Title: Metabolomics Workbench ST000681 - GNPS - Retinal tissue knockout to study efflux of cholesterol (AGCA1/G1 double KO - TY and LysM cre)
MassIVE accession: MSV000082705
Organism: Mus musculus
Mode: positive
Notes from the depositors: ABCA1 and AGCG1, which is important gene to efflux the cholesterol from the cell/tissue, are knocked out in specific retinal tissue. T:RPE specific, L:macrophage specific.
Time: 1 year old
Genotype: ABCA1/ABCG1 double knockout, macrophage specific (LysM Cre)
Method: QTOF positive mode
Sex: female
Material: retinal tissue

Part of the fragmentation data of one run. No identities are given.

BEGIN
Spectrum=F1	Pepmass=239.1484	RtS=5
Mass               RelativeIntensity
59.048             16
59.058             16
105.030            15
123.073            17
128.025            14
131.049            9
155.047            19
155.069            9
163.069            100
222.128            31
END

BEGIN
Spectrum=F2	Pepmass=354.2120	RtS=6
Mass               RelativeIntensity
59.052             8
87.047             5
175.132            6
227.048            10
242.073            15
270.105            4
309.226            8
315.165            88
337.223            37
354.212            100
END

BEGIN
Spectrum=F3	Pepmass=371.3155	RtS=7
Mass               RelativeIntensity
59.063             24
203.129            3
242.071            4
309.230            6
315.167            33
336.201            3
337.224            26
354.213            100
END

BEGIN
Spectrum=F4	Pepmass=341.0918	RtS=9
Mass               RelativeIntensity
59.063             3
152.064            7
165.073            4
228.092            5
247.048            6
271.119            14
271.153            100
271.205            3
271.283            5
341.094            71
END

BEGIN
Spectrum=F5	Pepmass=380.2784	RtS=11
Mass               RelativeIntensity
60.083             6
102.128            100
115.075            8
149.024            9
195.123            15
215.085            11
215.125            91
215.160            5
251.047            28
363.313            14
END

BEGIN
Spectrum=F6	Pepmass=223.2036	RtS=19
Mass               RelativeIntensity
121.024            8
125.092            4
149.016            100
153.121            4
177.046            22
181.086            4
199.981            3
205.138            3
END

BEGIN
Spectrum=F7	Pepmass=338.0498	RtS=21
Mass               RelativeIntensity
71.040             4
136.063            13
177.044            28
179.040            24
251.181            3
268.104            100
338.045            4
END

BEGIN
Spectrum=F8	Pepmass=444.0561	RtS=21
Mass               RelativeIntensity
177.048            9
185.960            10
201.936            7
203.144            6
268.104            100
301.878            22
338.054            8
338.120            10
338.180            4
338.214            11
END

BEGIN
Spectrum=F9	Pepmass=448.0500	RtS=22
Mass               RelativeIntensity
112.895            24
185.960            61
201.934            100
268.105            43
283.940            27
301.878            36
303.874            20
365.942            24
394.656            24
446.289            25
END

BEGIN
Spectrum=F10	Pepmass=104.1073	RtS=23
Mass               RelativeIntensity
58.065             63
59.073             7
60.081             100
END

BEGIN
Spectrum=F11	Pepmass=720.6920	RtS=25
Mass               RelativeIntensity
218.943            38
234.917            45
300.946            27
316.921            98
332.895            28
414.898            31
496.901            100
578.904            35
594.879            79
692.854            41
END

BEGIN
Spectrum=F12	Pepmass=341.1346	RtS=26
Mass               RelativeIntensity
136.939            31
176.875            9
202.968            17
218.943            99
295.012            41
295.091            7
300.947            64
301.100            16
301.140            100
341.137            100
END

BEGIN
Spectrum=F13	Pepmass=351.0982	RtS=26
Mass               RelativeIntensity
112.894            8
136.940            9
202.970            9
218.943            46
295.012            31
300.946            45
301.141            74
341.134            85
341.177            17
351.100            100
END

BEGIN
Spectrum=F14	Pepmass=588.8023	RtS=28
Mass               RelativeIntensity
234.919            21
292.876            16
300.949            17
308.853            13
316.911            10
332.887            11
425.139            11
471.162            100
580.872            14
581.326            23
END

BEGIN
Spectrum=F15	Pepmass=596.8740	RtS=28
Mass               RelativeIntensity
176.876            22
218.942            20
234.916            17
292.878            15
316.923            24
319.098            24
425.133            18
471.162            100
498.891            15
581.330            20
END

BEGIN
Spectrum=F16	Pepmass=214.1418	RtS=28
Mass               RelativeIntensity
127.079            10
137.094            4
141.001            8
155.081            4
161.093            4
182.115            5
191.001            9
196.157            19
197.128            22
214.140            100
END

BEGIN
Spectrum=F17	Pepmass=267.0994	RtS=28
Mass               RelativeIntensity
121.064            12
137.101            9
155.083            7
158.029            7
197.118            6
197.131            8
209.129            7
214.067            7
214.143            82
267.099            100
END

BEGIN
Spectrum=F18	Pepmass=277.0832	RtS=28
Mass               RelativeIntensity
112.897            5
157.051            7
203.093            3
214.141            12
235.136            3
249.190            2
267.067            4
267.100            30
267.149            13
277.084            100
END

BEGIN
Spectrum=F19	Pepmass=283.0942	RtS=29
Mass               RelativeIntensity
157.050            6
214.142            6
267.064            3
267.099            16
267.121            6
267.152            10
277.083            100
277.130            4
283.097            22
END

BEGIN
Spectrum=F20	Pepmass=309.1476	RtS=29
Mass               RelativeIntensity
112.895            7
136.942            8
214.143            12
267.098            24
267.130            9
267.159            7
277.083            100
277.179            8
283.093            20
283.126            52
END

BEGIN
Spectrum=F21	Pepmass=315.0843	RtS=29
Mass               RelativeIntensity
59.063             22
209.119            23
277.082            48
283.135            20
309.114            22
309.151            28
311.126            73
311.154            21
311.177            29
315.086            100
END

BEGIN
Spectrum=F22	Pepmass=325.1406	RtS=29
Mass               RelativeIntensity
237.110            11
277.080            13
283.122            12
309.142            26
311.129            49
311.153            13
311.185            11
315.087            100
315.168            30
325.143            75
END

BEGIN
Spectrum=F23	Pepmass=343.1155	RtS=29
Mass               RelativeIntensity
261.113            17
277.088            25
309.118            15
311.124            30
311.165            21
315.092            52
315.170            19
325.106            26
325.144            100
343.116            59
END

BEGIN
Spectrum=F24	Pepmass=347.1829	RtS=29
Mass               RelativeIntensity
261.111            12
311.126            13
311.186            10
315.086            35
315.124            18
325.138            65
325.205            12
343.126            95
343.187            13
347.183            100
END

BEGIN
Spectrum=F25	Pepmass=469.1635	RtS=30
Mass               RelativeIntensity
425.137            24
433.210            3
455.171            100
469.161            20
END

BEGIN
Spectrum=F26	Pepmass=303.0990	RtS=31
Mass               RelativeIntensity
136.942            10
138.939            12
194.126            5
195.097            5
261.109            100
261.214            7
269.088            6
269.117            16
269.143            15
286.163            5
END

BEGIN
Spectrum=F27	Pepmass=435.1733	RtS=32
Mass               RelativeIntensity
119.087            5
120.090            4
121.065            5
147.067            4
229.003            5
267.124            13
387.181            100
404.210            16
418.223            12
435.168            9
END

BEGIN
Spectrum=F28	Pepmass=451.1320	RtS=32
Mass               RelativeIntensity
229.003            3
267.127            5
387.178            63
404.209            8
418.224            10
435.172            11
445.233            100
445.289            4
END

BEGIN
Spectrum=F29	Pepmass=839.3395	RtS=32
Mass               RelativeIntensity
425.136            50
453.167            100
839.341            27
END

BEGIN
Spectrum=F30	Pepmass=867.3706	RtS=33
Mass               RelativeIntensity
451.730            5
453.167            100
454.059            12
454.254            4
454.395            19
454.722            19
454.883            13
455.065            8
867.372            29
END

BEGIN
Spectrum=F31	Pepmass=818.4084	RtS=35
Mass               RelativeIntensity
119.086            9
281.139            6
387.181            28
404.208            21
415.212            100
432.239            70
437.195            12
473.266            35
818.413            29
END

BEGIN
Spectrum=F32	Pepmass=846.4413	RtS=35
Mass               RelativeIntensity
119.086            12
135.080            5
281.139            14
295.118            4
397.202            4
415.211            100
432.238            55
846.443            38
END

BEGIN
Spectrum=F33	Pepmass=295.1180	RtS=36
Mass               RelativeIntensity
127.042            4
133.064            27
149.023            4
155.017            26
247.078            100
249.220            6
264.091            10
264.120            4
277.214            9
295.121            4
END

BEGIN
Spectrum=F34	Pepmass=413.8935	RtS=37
Mass               RelativeIntensity
119.089            20
133.065            15
247.078            96
247.098            11
263.132            7
264.082            11
277.212            16
397.160            18
397.203            100
397.269            11
END

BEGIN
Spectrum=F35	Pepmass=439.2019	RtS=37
Mass               RelativeIntensity
133.065            20
279.126            5
297.135            18
415.211            82
431.220            51
431.279            3
439.201            100
END

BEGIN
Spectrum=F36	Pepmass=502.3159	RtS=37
Mass               RelativeIntensity
88.114             54
415.213            8
431.222            2
439.203            10
443.215            2
460.268            9
488.301            10
502.317            100
END

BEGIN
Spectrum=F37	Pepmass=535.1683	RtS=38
Mass               RelativeIntensity
415.215            3
437.194            5
453.166            100
460.273            3
502.316            92
516.330            40
535.171            9
END

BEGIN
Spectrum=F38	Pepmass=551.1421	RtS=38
Mass               RelativeIntensity
453.168            100
502.314            25
516.329            12
535.174            4
551.140            4
END

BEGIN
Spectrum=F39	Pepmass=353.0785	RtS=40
Mass               RelativeIntensity
149.060            100
315.122            22
332.151            7
353.079            57
END

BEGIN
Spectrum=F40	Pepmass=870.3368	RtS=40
Mass               RelativeIntensity
453.167            30
454.171            43
455.168            100
456.170            81
END

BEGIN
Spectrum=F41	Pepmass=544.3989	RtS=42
Mass               RelativeIntensity
129.102            5
130.158            3
133.086            4
379.104            4
415.256            4
453.164            100
471.172            10
513.177            58
527.376            7
544.406            30
END

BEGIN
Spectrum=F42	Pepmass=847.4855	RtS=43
Mass               RelativeIntensity
119.086            12
120.089            4
135.080            4
281.138            10
282.141            5
415.210            100
416.215            94
432.237            43
433.242            43
END

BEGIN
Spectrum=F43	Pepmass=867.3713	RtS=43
Mass               RelativeIntensity
451.730            5
453.167            100
454.058            15
454.254            5
454.395            22
454.722            20
454.882            16
455.064            9
867.372            32
END

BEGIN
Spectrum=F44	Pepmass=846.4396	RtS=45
Mass               RelativeIntensity
119.086            12
135.081            4
281.139            13
397.202            3
415.212            100
432.238            45
473.267            4
846.445            32
END

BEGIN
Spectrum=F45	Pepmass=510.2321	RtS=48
Mass               RelativeIntensity
331.131            21
387.193            13
395.103            25
415.213            11
433.156            14
451.166            86
460.272            11
487.169            8
487.280            27
493.213            100
END

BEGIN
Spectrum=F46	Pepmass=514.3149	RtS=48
Mass               RelativeIntensity
331.131            23
377.092            10
387.193            15
395.103            27
433.156            16
451.165            95
487.280            12
493.213            100
510.244            19
514.317            28
END

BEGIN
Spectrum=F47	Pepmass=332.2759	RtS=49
Mass               RelativeIntensity
135.116            10
149.060            13
153.127            4
191.179            14
230.248            29
242.246            29
290.269            100
332.281            5
END

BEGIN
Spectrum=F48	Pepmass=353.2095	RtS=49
Mass               RelativeIntensity
135.116            6
149.060            15
191.180            12
230.251            23
242.248            23
269.172            6
290.270            100
332.169            7
332.276            7
353.206            30
END

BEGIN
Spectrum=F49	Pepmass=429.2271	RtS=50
Mass               RelativeIntensity
119.086            11
133.101            8
175.016            6
227.046            5
257.059            11
290.272            6
313.120            100
353.220            4
369.183            100
386.213            14
END

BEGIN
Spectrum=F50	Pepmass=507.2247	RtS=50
Mass               RelativeIntensity
133.101            9
135.080            5
149.095            7
313.122            28
369.180            34
428.892            4
429.224            100
429.313            6
446.256            19
451.166            9
END

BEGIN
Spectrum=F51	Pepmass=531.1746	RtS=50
Mass               RelativeIntensity
295.150            3
313.119            16
331.137            3
369.182            21
428.883            3
429.224            78
446.250            16
451.161            10
489.117            8
531.169            100
END

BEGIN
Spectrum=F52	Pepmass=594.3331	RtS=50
Mass               RelativeIntensity
88.113             6
313.123            9
369.180            11
429.223            32
446.255            8
451.171            6
489.114            9
531.165            100
531.320            5
594.330            37
END

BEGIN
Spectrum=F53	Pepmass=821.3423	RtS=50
Mass               RelativeIntensity
407.127            3
407.182            59
429.225            9
437.194            65
453.167            100
531.169            26
594.327            22
END

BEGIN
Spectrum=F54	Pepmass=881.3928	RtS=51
Mass               RelativeIntensity
407.182            54
437.194            61
453.167            100
467.183            81
531.169            7
594.334            6
821.377            34
881.389            14
END

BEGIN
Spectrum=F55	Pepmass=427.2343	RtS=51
Mass               RelativeIntensity
59.063             53
119.083            4
149.022            9
150.030            6
212.236            15
279.233            5
280.173            5
304.299            100
427.236            57
END

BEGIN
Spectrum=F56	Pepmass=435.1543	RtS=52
Mass               RelativeIntensity
119.087            5
120.089            5
135.080            3
136.082            2
212.239            2
304.300            23
418.221            10
427.150            4
427.235            20
435.159            100
END

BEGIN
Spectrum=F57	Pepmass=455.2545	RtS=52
Mass               RelativeIntensity
59.063             7
453.169            100
455.253            16
END

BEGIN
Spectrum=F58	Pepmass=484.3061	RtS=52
Mass               RelativeIntensity
88.113             13
453.168            64
455.171            100
455.254            22
484.304            19
END

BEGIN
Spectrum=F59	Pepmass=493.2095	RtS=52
Mass               RelativeIntensity
331.128            6
395.101            6
451.159            18
453.170            70
455.167            100
455.254            20
484.308            28
493.211            17
END

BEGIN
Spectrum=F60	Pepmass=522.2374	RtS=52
Mass               RelativeIntensity
337.023            8
393.086            37
449.147            100
451.163            10
453.166            22
455.165            39
455.257            7
484.305            10
493.213            9
522.233            21
END

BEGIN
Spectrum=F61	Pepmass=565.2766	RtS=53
Mass               RelativeIntensity
59.063             8
331.130            15
377.092            7
387.195            10
395.102            22
433.157            11
451.165            100
509.217            14
524.256            13
565.280            93
END

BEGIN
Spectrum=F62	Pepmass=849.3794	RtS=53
Mass               RelativeIntensity
395.100            5
416.214            4
435.158            87
437.194            17
451.165            33
453.165            15
509.217            15
524.253            4
565.282            100
849.378            14
END

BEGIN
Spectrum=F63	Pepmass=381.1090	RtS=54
Mass               RelativeIntensity
163.075            15
365.137            100
381.111            70
END

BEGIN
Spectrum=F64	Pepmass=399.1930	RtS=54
Mass               RelativeIntensity
119.086            16
163.076            7
227.048            3
287.068            8
317.118            5
343.129            41
365.136            92
381.111            100
381.257            3
399.197            32
END

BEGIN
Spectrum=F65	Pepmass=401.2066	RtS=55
Mass               RelativeIntensity
59.063             100
133.065            8
227.048            8
287.070            12
317.118            9
343.131            63
365.137            93
381.111            89
399.197            49
401.209            62
END

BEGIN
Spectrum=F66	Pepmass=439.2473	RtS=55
Mass               RelativeIntensity
119.086            19
133.066            4
261.112            8
350.104            4
401.208            5
406.159            4
423.157            100
439.248            7
END

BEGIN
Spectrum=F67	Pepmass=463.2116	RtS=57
Mass               RelativeIntensity
59.063             24
251.130            23
365.141            8
381.108            17
385.203            9
443.118            29
443.255            86
443.313            6
443.343            6
463.213            100
END

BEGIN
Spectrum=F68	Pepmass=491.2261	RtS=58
Mass               RelativeIntensity
59.063             28
251.129            5
365.136            7
381.112            18
385.207            5
422.185            6
443.120            12
443.255            42
463.215            100
491.230            76
END

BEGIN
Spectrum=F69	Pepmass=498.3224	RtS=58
Mass               RelativeIntensity
102.129            13
381.109            10
443.256            18
463.211            46
463.268            7
463.299            7
481.178            6
491.230            100
491.296            89
498.323            84
END

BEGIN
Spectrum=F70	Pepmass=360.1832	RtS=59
Mass               RelativeIntensity
105.035            11
163.076            100
274.275            16
343.154            18
351.101            12
360.181            4
END

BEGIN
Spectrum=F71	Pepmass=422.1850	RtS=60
Mass               RelativeIntensity
163.075            77
274.275            11
343.155            34
349.096            18
351.101            15
360.184            5
405.159            23
407.144            16
407.179            100
422.191            11
END

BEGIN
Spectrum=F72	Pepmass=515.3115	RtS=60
Mass               RelativeIntensity
59.063             19
407.184            2
435.157            2
440.251            2
458.264            2
475.285            3
486.297            4
495.215            50
515.311            100
END

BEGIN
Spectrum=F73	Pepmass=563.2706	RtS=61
Mass               RelativeIntensity
59.063             5
495.217            20
515.312            100
558.320            3
558.397            31
563.276            21
END

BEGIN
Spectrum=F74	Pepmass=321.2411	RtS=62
Mass               RelativeIntensity
256.264            33
299.257            25
300.291            3
318.117            5
318.301            100
321.239            36
END

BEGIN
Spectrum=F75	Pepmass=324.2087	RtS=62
Mass               RelativeIntensity
253.262            3
256.263            24
289.201            3
299.260            23
307.207            5
318.302            100
321.240            63
324.211            5
END

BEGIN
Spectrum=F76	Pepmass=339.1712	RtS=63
Mass               RelativeIntensity
59.063             5
227.046            9
256.261            22
279.193            4
283.107            14
283.264            4
299.260            29
318.302            100
321.241            74
324.244            11
END

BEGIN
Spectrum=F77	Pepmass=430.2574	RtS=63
Mass               RelativeIntensity
88.113             9
133.065            9
207.100            8
263.127            13
264.132            24
318.301            17
321.242            10
398.205            100
398.326            50
413.202            9
END

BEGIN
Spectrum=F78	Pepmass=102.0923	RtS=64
Mass               RelativeIntensity
60.047             100
60.083             32
102.093            43
END

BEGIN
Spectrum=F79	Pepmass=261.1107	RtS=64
Mass               RelativeIntensity
55.056             31
133.064            28
133.097            24
140.003            33
157.098            35
173.130            100
177.003            23
205.116            45
214.959            23
257.140            51
END

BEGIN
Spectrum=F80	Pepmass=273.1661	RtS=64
Mass               RelativeIntensity
59.064             62
131.083            48
173.132            74
175.108            55
205.120            78
255.180            100
257.179            42
261.110            95
261.127            51
261.185            42
END

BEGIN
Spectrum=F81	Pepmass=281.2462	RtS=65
Mass               RelativeIntensity
57.072             8
123.034            6
135.081            6
149.023            69
150.026            83
151.028            100
206.091            5
207.090            13
273.168            55
281.248            9
END

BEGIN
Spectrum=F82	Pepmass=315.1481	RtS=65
Mass               RelativeIntensity
149.023            100
150.027            4
151.031            4
205.086            22
273.169            4
313.142            23
END

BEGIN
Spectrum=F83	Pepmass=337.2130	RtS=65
Mass               RelativeIntensity
59.063             51
133.064            8
300.263            11
313.144            6
317.117            21
335.126            100
337.212            22
END

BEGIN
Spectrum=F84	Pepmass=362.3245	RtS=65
Mass               RelativeIntensity
159.118            3
300.263            8
313.140            4
315.179            4
317.113            17
335.124            100
335.236            3
337.134            6
337.219            32
362.325            10
END

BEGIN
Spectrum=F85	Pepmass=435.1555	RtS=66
Mass               RelativeIntensity
187.108            2
300.262            7
300.293            2
317.118            12
327.257            3
335.126            42
337.130            3
337.217            16
362.328            16
435.157            100
END

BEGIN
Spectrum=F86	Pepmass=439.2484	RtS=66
Mass               RelativeIntensity
119.086            10
300.266            4
317.113            6
335.126            29
337.218            12
362.327            9
435.154            100
END

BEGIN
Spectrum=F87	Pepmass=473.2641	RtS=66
Mass               RelativeIntensity
59.063             50
317.116            3
335.127            9
337.203            2
337.222            2
362.326            5
435.153            42
439.199            3
439.265            2
473.263            100
END

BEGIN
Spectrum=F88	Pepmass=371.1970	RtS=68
Mass               RelativeIntensity
59.062             46
149.023            8
279.107            3
301.141            100
366.256            15
371.198            12
END

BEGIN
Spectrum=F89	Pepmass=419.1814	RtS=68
Mass               RelativeIntensity
199.072            14
199.109            4
207.102            14
263.125            18
299.163            25
317.118            6
397.200            100
399.252            81
399.326            7
419.185            65
END

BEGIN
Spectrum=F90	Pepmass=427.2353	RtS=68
Mass               RelativeIntensity
59.063             21
199.072            8
207.103            7
263.129            9
299.161            15
397.201            81
399.208            13
399.249            55
399.335            7
419.181            100
END

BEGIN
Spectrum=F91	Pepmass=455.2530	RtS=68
Mass               RelativeIntensity
59.063             100
263.129            7
397.198            52
399.209            11
399.248            32
399.324            8
419.186            67
427.237            15
427.300            5
455.253            49
END

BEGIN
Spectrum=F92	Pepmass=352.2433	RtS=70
Mass               RelativeIntensity
74.098             13
89.060             4
133.085            5
195.123            11
256.267            8
274.274            100
294.197            4
311.219            4
311.252            6
335.279            30
END

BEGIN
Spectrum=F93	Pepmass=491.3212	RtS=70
Mass               RelativeIntensity
184.074            24
274.275            10
335.279            9
359.206            6
415.212            29
471.272            10
471.334            16
488.295            11
488.359            32
491.325            100
END

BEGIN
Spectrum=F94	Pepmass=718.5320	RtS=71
Mass               RelativeIntensity
133.087            5
184.073            61
471.272            4
488.358            8
491.326            51
502.324            4
503.231            13
520.341            100
547.338            6
718.533            47
END

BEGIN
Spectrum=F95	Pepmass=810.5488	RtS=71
Mass               RelativeIntensity
177.112            4
184.073            11
397.204            47
491.331            20
503.232            6
520.341            46
547.336            7
718.534            60
793.517            6
810.553            100
END

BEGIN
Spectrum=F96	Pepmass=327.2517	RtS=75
Mass               RelativeIntensity
212.236            13
249.165            18
261.159            7
272.260            30
279.175            22
279.228            9
314.219            20
317.118            100
317.211            6
317.237            6
END

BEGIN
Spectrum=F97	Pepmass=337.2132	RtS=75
Mass               RelativeIntensity
59.063             100
240.266            8
272.258            4
279.185            5
314.213            9
317.115            28
327.080            5
327.257            4
332.332            77
337.216            15
END

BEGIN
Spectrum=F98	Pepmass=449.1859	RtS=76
Mass               RelativeIntensity
117.010            12
147.019            12
149.022            69
243.019            37
317.114            11
332.329            41
337.230            11
391.287            16
432.176            14
449.184            100
END

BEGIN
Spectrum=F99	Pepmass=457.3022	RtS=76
Mass               RelativeIntensity
59.063             15
149.024            16
161.132            10
243.019            36
317.116            9
332.333            33
432.178            21
449.185            100
449.281            12
449.345            99
END

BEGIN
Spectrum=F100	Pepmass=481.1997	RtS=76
Mass               RelativeIntensity
243.017            18
332.329            11
417.156            5
432.180            12
449.186            54
449.345            52
457.256            8
457.287            12
457.329            5
481.196            100
END
